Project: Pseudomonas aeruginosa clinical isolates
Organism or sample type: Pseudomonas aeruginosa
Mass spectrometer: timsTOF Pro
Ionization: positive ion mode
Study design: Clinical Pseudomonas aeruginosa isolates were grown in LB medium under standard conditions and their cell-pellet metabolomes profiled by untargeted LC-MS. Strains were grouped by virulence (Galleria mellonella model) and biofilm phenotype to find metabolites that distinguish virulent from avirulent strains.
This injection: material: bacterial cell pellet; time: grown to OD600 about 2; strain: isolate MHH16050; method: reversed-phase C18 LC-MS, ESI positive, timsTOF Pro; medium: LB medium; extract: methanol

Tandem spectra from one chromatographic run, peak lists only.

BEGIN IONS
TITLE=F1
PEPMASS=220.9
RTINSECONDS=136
74.7 44
74.7 33
77.6 93
92.0 39
96.5 44
102.4 33
103.4 97
104.4 171
105.4 70
105.4 38
123.3 39
129.2 39
130.2 999
131.2 66
132.2 533
133.2 39
133.2 56
147.1 36
150.1 70
157.1 460
158.1 505
159.1 41
175.0 278
176.0 42
202.9 65
END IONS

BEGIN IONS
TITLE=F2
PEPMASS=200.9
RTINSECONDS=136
56.8 83
84.6 999
85.6 65
86.6 33
90.5 309
110.4 41
155.1 43
155.1 234
182.9 81
END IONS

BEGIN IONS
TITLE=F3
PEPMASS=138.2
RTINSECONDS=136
65.7 33
77.6 169
91.5 76
93.5 150
103.4 117
105.4 95
121.3 999
122.3 49
END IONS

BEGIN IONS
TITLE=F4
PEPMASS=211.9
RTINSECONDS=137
56.8 89
69.7 47
70.7 736
84.6 87
86.6 63
87.6 60
96.5 49
98.4 41
98.5 91
114.4 40
116.3 35
125.3 999
126.3 107
133.3 34
140.3 31
144.1 43
151.1 37
153.1 258
154.1 35
154.6 31
169.0 118
182.0 31
183.0 33
194.9 635
195.9 111
END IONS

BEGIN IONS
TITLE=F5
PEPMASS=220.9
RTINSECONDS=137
56.8 65
61.8 56
70.7 68
72.6 31
77.6 35
94.5 55
103.4 178
104.4 255
105.4 54
129.2 31
129.2 33
130.2 999
131.2 96
132.2 613
133.2 55
133.2 59
147.1 31
150.1 52
157.1 475
158.1 900
159.1 61
175.0 533
176.0 59
184.9 33
202.9 82
END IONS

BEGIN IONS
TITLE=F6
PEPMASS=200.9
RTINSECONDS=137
56.8 67
84.6 999
85.6 47
90.5 409
110.4 41
127.3 44
155.1 225
182.9 54
END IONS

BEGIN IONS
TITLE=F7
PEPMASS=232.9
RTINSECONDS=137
72.7 34
84.6 49
86.6 999
87.6 40
110.4 113
120.3 89
END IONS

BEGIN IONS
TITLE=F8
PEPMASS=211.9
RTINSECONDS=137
70.7 777
71.7 57
84.6 77
86.6 90
87.6 75
88.5 36
89.5 45
97.5 44
97.5 35
98.5 86
109.4 45
116.3 45
125.3 999
126.3 74
132.3 57
133.3 63
153.1 349
155.1 34
159.0 32
166.0 59
167.1 38
169.0 87
169.0 34
184.0 35
194.9 690
197.9 46
211.8 31
211.9 38
END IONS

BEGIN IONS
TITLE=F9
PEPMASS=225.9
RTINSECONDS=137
57.8 85
61.8 88
70.7 992
71.7 90
80.6 90
81.5 85
81.6 99
84.6 357
86.6 287
92.0 121
94.5 97
98.5 128
108.4 101
109.4 88
110.4 175
116.3 144
125.3 431
137.1 88
140.1 70
153.1 148
154.1 137
155.1 70
171.0 99
173.0 72
181.0 81
208.9 999
209.9 94
225.9 180
END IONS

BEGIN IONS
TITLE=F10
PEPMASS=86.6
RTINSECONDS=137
52.4 31
55.8 31
56.8 180
57.8 241
69.7 172
70.7 100
71.7 165
86.6 999
86.6 945
END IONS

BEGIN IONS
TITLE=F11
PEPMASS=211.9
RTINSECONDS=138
57.8 40
69.7 40
70.7 593
71.7 48
84.6 133
86.6 42
92.5 35
98.5 84
116.3 71
119.3 35
123.3 43
125.3 999
126.3 79
132.3 35
133.3 38
139.2 57
141.2 33
153.1 374
154.1 70
155.1 39
166.0 35
169.0 73
170.0 157
189.9 35
193.9 42
194.9 828
195.9 60
197.9 69
END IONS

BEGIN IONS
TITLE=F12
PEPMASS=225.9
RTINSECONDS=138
55.8 97
57.8 75
70.7 999
84.6 122
86.6 144
88.5 76
92.4 59
110.4 71
112.3 82
112.4 59
119.3 63
125.3 603
126.3 66
130.2 58
135.2 70
140.1 56
147.1 58
149.1 48
152.1 78
153.1 61
154.1 76
168.5 70
181.0 37
206.9 37
208.9 953
209.9 182
210.9 49
225.9 46
END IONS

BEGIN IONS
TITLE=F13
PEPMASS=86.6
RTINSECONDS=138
56.8 256
57.8 478
58.8 112
66.7 176
68.7 141
68.7 109
69.7 659
70.7 176
70.7 164
71.2 35
71.6 109
71.7 121
86.5 83
86.5 26
86.6 999
86.6 890
END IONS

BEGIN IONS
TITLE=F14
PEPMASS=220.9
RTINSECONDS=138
77.6 75
94.5 35
103.4 196
104.4 236
105.4 37
115.3 62
120.3 59
130.2 999
131.2 122
132.2 519
133.2 56
148.1 45
156.1 36
157.1 471
158.1 644
159.1 56
175.0 447
176.0 32
202.9 186
203.9 42
END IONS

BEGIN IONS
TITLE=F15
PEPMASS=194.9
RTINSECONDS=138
56.8 117
70.7 533
72.7 112
72.7 139
84.1 107
84.6 104
84.6 232
85.6 99
86.6 99
108.4 109
112.4 69
118.3 200
121.3 104
125.3 999
130.2 123
131.2 72
135.2 64
146.2 136
150.1 109
151.0 96
152.1 101
153.1 51
166.9 64
168.9 91
194.9 112
END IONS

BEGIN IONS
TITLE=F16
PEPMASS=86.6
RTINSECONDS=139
46.1 22
56.8 283
57.8 377
57.9 36
69.7 55
70.7 223
86.6 999
86.6 479
END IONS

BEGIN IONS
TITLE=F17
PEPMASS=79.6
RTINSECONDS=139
47.8 89
49.8 84
61.7 42
61.8 220
62.8 156
63.7 46
64.7 999
79.6 453
END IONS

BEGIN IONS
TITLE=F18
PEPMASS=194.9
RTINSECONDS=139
69.7 82
70.7 401
72.7 244
76.6 107
78.2 41
82.6 38
84.6 140
84.6 673
86.6 222
89.5 66
106.4 69
117.3 99
125.3 999
126.3 233
129.3 107
130.2 74
147.2 63
150.1 63
160.1 69
194.9 102
END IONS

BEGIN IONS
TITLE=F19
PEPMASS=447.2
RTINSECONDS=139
56.8 88
61.8 76
70.7 630
80.6 41
84.6 61
84.6 124
86.6 127
101.5 44
127.3 59
129.3 96
130.2 70
130.3 41
146.1 156
148.1 53
169.0 60
169.1 47
175.0 54
202.9 70
214.9 76
228.9 65
236.8 44
243.9 999
244.9 158
260.9 50
315.1 135
318.0 43
348.2 59
447.2 78
END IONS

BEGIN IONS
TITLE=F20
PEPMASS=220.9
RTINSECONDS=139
70.7 38
74.7 59
77.6 115
84.6 43
103.4 201
104.4 140
105.4 46
105.4 47
130.2 999
131.2 62
132.2 457
133.2 38
140.1 35
147.1 44
148.1 34
157.1 324
158.1 523
159.0 88
159.1 33
175.0 311
176.0 36
185.9 37
202.9 127
END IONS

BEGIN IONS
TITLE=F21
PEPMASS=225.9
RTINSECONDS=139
56.8 82
57.8 68
67.7 114
69.7 69
70.7 999
84.6 195
86.6 192
97.5 60
98.5 95
102.4 63
106.4 55
110.4 137
125.3 238
130.2 56
130.3 74
153.1 137
154.1 192
155.1 61
159.1 73
163.1 56
178.9 79
179.0 61
181.0 127
191.9 58
208.9 984
209.9 105
217.9 61
225.9 232
END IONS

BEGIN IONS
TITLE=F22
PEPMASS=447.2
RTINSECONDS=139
56.8 116
60.8 43
61.7 89
70.7 999
71.7 59
82.6 52
84.6 104
84.6 192
86.6 139
104.4 143
128.3 44
129.3 83
130.2 58
130.3 44
146.1 196
147.2 75
148.1 67
157.1 58
158.1 59
175.0 59
203.9 63
225.9 125
234.9 49
236.8 65
243.9 707
244.9 219
315.1 75
447.2 211
END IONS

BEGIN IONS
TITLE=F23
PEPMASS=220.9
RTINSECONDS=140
49.7 38
70.7 49
77.6 162
82.6 52
103.4 182
104.4 189
105.4 32
105.4 54
117.3 45
120.3 34
128.2 42
129.2 36
130.2 999
131.2 122
132.2 687
133.2 54
140.1 34
148.1 46
156.0 30
157.1 685
158.1 890
159.1 52
175.0 496
176.0 43
176.0 68
202.9 95
END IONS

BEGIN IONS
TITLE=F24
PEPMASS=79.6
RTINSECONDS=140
47.8 104
49.8 45
61.8 93
62.8 32
63.7 31
64.7 999
79.6 32
79.6 474
END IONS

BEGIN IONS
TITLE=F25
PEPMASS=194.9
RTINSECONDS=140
53.8 90
56.8 190
68.7 138
69.7 68
70.7 265
74.7 95
84.6 320
84.6 386
86.6 168
88.5 100
95.5 55
100.5 78
125.3 999
125.3 48
126.3 55
130.3 93
137.0 75
148.1 63
152.1 78
153.1 153
194.8 95
194.9 55
194.9 90
END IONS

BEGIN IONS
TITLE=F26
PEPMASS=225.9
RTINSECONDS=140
45.9 79
57.7 65
67.7 89
70.7 881
71.7 122
74.6 68
84.6 207
86.6 53
98.4 53
112.4 86
114.4 53
125.3 463
130.2 69
130.3 59
132.2 55
135.2 62
138.2 90
147.1 63
147.2 128
151.1 45
154.1 221
159.0 49
180.0 63
181.0 69
194.9 46
208.9 999
209.9 101
225.9 77
END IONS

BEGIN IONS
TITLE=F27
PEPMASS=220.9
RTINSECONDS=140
70.7 38
77.6 110
94.5 30
103.4 206
104.4 214
105.4 87
115.3 48
128.2 32
130.2 999
131.2 72
132.2 603
157.1 369
158.1 741
159.0 73
159.1 46
175.0 378
176.0 59
185.9 49
202.9 132
END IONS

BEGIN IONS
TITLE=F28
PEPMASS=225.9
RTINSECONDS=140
56.8 56
57.8 60
70.7 521
82.6 61
84.6 161
86.6 181
86.6 53
87.5 53
93.5 98
98.5 157
121.2 70
125.3 326
126.3 74
129.3 154
130.2 56
130.3 66
134.2 47
138.1 47
153.1 74
154.1 140
165.1 58
175.0 61
181.0 114
183.0 54
208.9 999
209.9 74
220.8 47
225.9 217
END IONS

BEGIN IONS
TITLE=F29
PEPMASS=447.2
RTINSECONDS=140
56.8 65
61.8 68
70.7 999
74.7 60
74.7 64
75.6 55
84.6 186
86.6 169
110.4 46
118.3 56
129.3 99
130.2 84
130.3 144
141.2 58
146.1 155
147.2 166
157.1 68
158.1 65
169.0 46
175.0 112
202.9 63
225.9 273
236.8 93
243.9 972
244.9 126
246.9 54
260.9 84
447.2 92
END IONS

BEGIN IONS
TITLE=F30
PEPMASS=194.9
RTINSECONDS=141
56.8 57
69.7 50
70.7 214
70.8 40
84.6 107
84.6 250
85.6 47
86.6 204
90.5 43
96.5 43
98.5 65
111.4 38
122.3 40
125.3 999
126.3 102
129.3 99
135.1 40
140.1 35
147.2 32
152.1 46
153.1 100
154.1 35
154.1 46
169.0 31
183.0 47
187.0 38
194.9 166
END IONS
